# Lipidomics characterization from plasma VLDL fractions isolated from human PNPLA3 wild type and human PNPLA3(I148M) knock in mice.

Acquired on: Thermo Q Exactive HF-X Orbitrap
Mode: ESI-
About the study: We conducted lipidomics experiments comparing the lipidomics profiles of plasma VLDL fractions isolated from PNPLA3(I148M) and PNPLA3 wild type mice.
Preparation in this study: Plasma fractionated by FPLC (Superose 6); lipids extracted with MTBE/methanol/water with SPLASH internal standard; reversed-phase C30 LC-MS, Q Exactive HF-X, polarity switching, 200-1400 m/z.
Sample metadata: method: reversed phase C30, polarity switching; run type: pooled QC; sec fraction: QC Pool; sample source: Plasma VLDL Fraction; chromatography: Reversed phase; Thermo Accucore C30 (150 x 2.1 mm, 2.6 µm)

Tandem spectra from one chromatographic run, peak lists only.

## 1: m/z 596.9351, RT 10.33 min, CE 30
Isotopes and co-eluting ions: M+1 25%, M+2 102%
(115.920, 100)
(158.975, 64)
(100.932, 49)
(139.158, 42)
(453.773, 41)
(549.381, 40)
(265.275, 38)
(404.952, 38)
(140.048, 37)
(314.139, 37)
(73.990, 35)

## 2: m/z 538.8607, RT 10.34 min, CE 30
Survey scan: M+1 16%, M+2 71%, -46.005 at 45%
(518.492, 100)
(61.987, 92)
(437.322, 91)
(80.869, 87)
(510.684, 87)
(301.696, 87)
(264.212, 81)
(154.998, 79)
(57.890, 77)

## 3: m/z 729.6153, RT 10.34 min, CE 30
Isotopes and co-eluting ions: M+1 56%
(375.195, 100)
(437.530, 100)
(61.979, 98)
(464.352, 92)
(430.086, 87)
(226.132, 84)
(487.534, 83)
(151.140, 81)
(90.880, 79)
(136.894, 76)

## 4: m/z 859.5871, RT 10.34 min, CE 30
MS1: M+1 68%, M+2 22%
(115.920, 100)
(158.975, 99)
(100.932, 86)
(619.639, 10)
(200.764, 10)
(60.939, 10)
(127.999, 9)
(328.883, 9)
(399.201, 9)
(244.064, 9)
(296.159, 9)
(76.090, 9)
(90.077, 9)
(102.079, 8)

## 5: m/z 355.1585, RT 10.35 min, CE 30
(355.158, 100)
(116.927, 89)
(99.925, 50)
(115.920, 32)
(162.073, 23)
(82.016, 23)
(169.049, 23)
(200.248, 23)
(103.033, 22)
(162.878, 22)
(155.800, 20)
(254.959, 20)
(184.194, 20)
(217.834, 20)
(80.078, 19)

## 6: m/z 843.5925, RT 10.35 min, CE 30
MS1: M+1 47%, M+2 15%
(115.920, 100)
(158.975, 62)
(100.932, 59)
(231.013, 14)
(316.276, 14)
(246.971, 14)
(227.046, 13)
(149.964, 12)

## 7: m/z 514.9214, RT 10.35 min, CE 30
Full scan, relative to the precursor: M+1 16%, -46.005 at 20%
(115.920, 100)
(311.312, 92)
(451.405, 89)
(146.944, 85)
(269.831, 84)
(70.074, 82)
(121.165, 82)
(288.331, 81)
(221.082, 80)
(86.922, 79)
(204.916, 78)
(90.088, 76)

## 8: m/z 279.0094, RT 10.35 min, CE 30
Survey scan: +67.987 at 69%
(128.009, 100)
(210.241, 57)
(210.228, 43)
(232.924, 14)
(162.069, 7)
(275.299, 6)
(200.141, 6)
(117.919, 6)
(76.010, 5)

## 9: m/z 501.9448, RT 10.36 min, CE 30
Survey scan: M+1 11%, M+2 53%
(61.987, 100)
(162.064, 47)
(317.912, 46)
(61.926, 41)
(192.247, 40)
(120.029, 38)
(284.325, 38)
(133.973, 37)
(316.128, 36)
(253.114, 35)
(55.994, 34)
(130.030, 33)
(52.918, 32)

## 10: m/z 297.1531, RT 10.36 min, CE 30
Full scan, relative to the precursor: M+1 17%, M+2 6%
(297.153, 100)
(281.015, 2)
(145.193, 2)
(188.999, 2)
(232.926, 1)
(178.900, 1)
(156.024, 1)

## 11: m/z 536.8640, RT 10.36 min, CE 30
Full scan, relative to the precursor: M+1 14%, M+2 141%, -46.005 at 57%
(268.107, 100)
(480.244, 99)
(373.936, 93)
(61.906, 87)
(89.020, 77)
(53.961, 77)

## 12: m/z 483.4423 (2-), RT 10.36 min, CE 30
(483.442, 100)
(302.608, 30)
(302.588, 22)
(700.249, 17)
(162.061, 15)
(528.581, 12)
(264.742, 12)
(109.094, 11)
(103.902, 11)
(581.760, 11)
(380.235, 11)
(593.607, 11)
(847.371, 11)
(118.863, 10)
(97.195, 10)
(178.524, 10)
(93.218, 10)
(95.986, 9)
(73.747, 9)
(168.726, 9)

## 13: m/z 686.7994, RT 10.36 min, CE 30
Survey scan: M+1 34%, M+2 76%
(158.974, 100)
(334.326, 97)
(576.235, 89)
(100.932, 86)
(179.999, 86)
(409.283, 83)
(491.738, 83)
(252.993, 80)
(54.912, 79)
(560.367, 79)
(272.320, 78)
(289.780, 76)
(133.131, 76)
(262.178, 76)
(249.798, 76)

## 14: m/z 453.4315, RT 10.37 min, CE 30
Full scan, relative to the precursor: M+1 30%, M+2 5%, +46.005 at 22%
(59.013, 100)
(453.431, 80)
(210.794, 62)
(423.422, 35)
(210.775, 13)
(177.086, 8)
(369.121, 7)
(409.406, 7)
(91.952, 6)
(138.146, 6)
(84.950, 6)
(155.937, 6)
(133.029, 6)
(137.973, 6)

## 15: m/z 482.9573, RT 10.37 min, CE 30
(59.013, 100)
(108.017, 54)
(433.893, 54)
(69.096, 49)
(170.793, 47)
(129.149, 47)

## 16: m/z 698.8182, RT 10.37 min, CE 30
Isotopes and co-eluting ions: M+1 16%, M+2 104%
(210.213, 100)
(210.225, 30)
(210.233, 19)
(115.919, 19)
(100.932, 12)
(162.059, 11)
(686.608, 9)
(385.413, 9)
(181.069, 9)
(671.115, 8)
(626.624, 8)
(196.200, 8)

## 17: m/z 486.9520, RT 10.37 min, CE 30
(293.067, 100)
(199.814, 92)
(465.123, 90)
(138.974, 89)
(166.059, 88)
(67.084, 88)
(172.929, 87)
(309.047, 87)
(61.987, 86)
(378.717, 85)
(249.781, 85)
(109.975, 81)
(135.154, 78)
(82.991, 74)

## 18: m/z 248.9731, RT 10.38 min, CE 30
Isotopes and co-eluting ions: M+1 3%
(248.973, 100)
(248.942, 1)
(249.045, 1)
(249.003, 1)

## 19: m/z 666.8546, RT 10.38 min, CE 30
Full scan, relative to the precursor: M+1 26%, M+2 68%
(115.920, 100)
(158.975, 76)
(100.933, 71)
(469.655, 21)
(196.952, 20)
(131.044, 20)
(98.061, 19)
(187.797, 18)
(111.028, 18)
(76.939, 17)
(84.116, 17)

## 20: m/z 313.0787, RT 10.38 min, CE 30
(91.021, 100)
(59.013, 12)
(51.941, 12)
(232.839, 11)
(83.056, 11)
(305.347, 10)

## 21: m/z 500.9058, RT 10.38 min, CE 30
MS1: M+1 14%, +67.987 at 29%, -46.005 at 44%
(151.877, 100)
(188.237, 98)
(254.739, 96)
(290.352, 94)
(92.025, 89)
(135.957, 87)

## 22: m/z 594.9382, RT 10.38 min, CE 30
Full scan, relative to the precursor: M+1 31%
(554.935, 100)
(585.121, 92)
(94.010, 90)
(101.973, 90)
(100.933, 89)
(68.083, 89)
(294.682, 89)
(196.032, 85)

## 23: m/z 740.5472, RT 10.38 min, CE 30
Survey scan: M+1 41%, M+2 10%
(288.293, 100)
(241.217, 40)
(152.995, 9)

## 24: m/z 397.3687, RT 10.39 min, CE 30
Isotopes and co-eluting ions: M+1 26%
(59.013, 100)
(397.369, 94)
(342.973, 12)
(344.259, 12)
(199.080, 12)
(62.075, 11)

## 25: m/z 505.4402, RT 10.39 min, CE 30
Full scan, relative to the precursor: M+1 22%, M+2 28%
(214.548, 100)
(214.536, 73)
(302.607, 44)
(302.590, 40)
(61.987, 37)
(140.594, 31)
(122.477, 31)
(147.263, 30)
(74.860, 30)
(56.411, 30)
(69.662, 28)
(172.349, 28)
(57.288, 28)
(62.284, 27)
(91.568, 26)
(80.233, 26)

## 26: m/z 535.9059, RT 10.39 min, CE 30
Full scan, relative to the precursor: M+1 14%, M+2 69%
(302.598, 100)
(61.987, 67)
(66.592, 19)
(184.614, 17)
(328.098, 17)
(82.569, 16)
(179.550, 16)
(175.714, 16)
(52.173, 16)
(65.545, 16)
(148.363, 15)
(79.872, 15)
(149.591, 15)
(61.152, 14)

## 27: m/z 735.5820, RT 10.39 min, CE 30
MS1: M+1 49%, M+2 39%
(360.075, 100)
(596.709, 98)
(642.614, 97)
(634.923, 97)
(634.860, 94)
(542.268, 94)
(724.142, 91)
(253.270, 88)
(78.959, 85)
(428.196, 83)
(301.817, 80)
(109.087, 78)

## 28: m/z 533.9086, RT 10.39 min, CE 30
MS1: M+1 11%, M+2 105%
(302.601, 100)
(61.987, 72)
(57.832, 23)
(163.304, 22)
(69.693, 21)
(75.916, 20)
(111.388, 19)
(77.697, 18)
(71.525, 18)
(111.502, 17)
(136.955, 17)
(55.647, 17)

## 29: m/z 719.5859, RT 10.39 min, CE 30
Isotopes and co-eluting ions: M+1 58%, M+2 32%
(61.987, 100)
(251.267, 85)
(352.872, 84)
(464.028, 71)
(604.468, 67)
(608.323, 67)
(467.085, 67)
(61.991, 63)
(120.040, 61)

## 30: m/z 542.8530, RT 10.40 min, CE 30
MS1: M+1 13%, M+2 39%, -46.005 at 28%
(136.830, 100)
(328.998, 97)
(84.008, 96)
(222.112, 91)
(168.964, 90)
(351.076, 89)
(348.076, 86)
(68.092, 85)
(103.057, 84)
(265.914, 83)
(406.323, 83)

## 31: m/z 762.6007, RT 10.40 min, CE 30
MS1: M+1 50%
(61.987, 100)
(644.613, 6)
(549.126, 5)
(313.990, 4)
(199.950, 4)

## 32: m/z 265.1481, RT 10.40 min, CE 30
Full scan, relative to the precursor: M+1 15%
(265.148, 100)
(96.959, 14)
(201.952, 4)
(210.842, 4)
(71.060, 4)

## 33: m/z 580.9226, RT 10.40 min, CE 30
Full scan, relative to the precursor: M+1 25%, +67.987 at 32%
(115.920, 100)
(162.109, 84)
(210.258, 77)
(411.212, 60)
(100.932, 55)
(561.687, 53)
(157.165, 53)
(162.074, 51)
(158.975, 51)
(377.660, 49)
(72.097, 47)

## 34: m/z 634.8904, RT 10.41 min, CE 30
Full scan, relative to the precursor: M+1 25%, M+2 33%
(210.189, 100)
(210.202, 49)
(115.920, 27)
(158.975, 26)
(100.933, 16)
(210.210, 15)
(115.041, 12)
(274.212, 11)
(393.067, 11)
(544.935, 10)
(445.783, 9)
(522.070, 9)
(305.117, 9)
(274.731, 9)
(166.042, 9)
(140.135, 9)
(61.062, 8)

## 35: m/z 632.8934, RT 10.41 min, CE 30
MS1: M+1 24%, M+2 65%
(100.933, 100)
(115.920, 97)
(158.975, 62)
(479.462, 36)
(359.416, 35)
(468.344, 35)
(190.004, 35)
(263.968, 35)
(357.089, 34)
(523.779, 34)

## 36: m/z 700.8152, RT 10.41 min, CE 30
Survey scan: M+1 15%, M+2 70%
(115.920, 100)
(158.975, 74)
(100.933, 49)
(181.183, 35)
(365.105, 31)
(464.027, 30)
(272.008, 28)
(210.996, 28)
(135.868, 26)
(52.938, 25)

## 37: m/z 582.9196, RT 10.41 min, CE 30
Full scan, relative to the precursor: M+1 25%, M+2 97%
(210.207, 100)
(210.195, 57)
(115.920, 29)
(100.933, 11)
(158.975, 11)
(379.883, 11)
(385.054, 11)
(191.203, 10)
(154.163, 9)
(530.570, 9)
(204.093, 9)
(261.785, 9)
(52.995, 9)
(103.001, 8)
(67.888, 8)

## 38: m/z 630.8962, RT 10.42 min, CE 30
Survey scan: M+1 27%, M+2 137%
(214.221, 100)
(214.210, 37)
(191.823, 22)
(100.933, 19)
(384.838, 19)
(165.104, 18)
(162.151, 17)
(115.920, 17)
(195.928, 17)
(380.704, 16)
(90.914, 16)
(118.861, 16)

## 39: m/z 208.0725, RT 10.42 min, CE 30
(166.062, 100)
(208.072, 14)
(93.100, 8)
(52.931, 8)

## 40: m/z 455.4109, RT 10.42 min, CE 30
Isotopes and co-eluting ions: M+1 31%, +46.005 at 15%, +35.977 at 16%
(455.410, 100)
(351.253, 21)
(66.007, 21)
(96.076, 20)
(356.202, 20)
(162.138, 19)
(299.295, 19)
(99.889, 19)
(305.080, 18)
(210.807, 18)
(86.057, 18)
(295.680, 17)
(133.871, 17)
(62.925, 17)
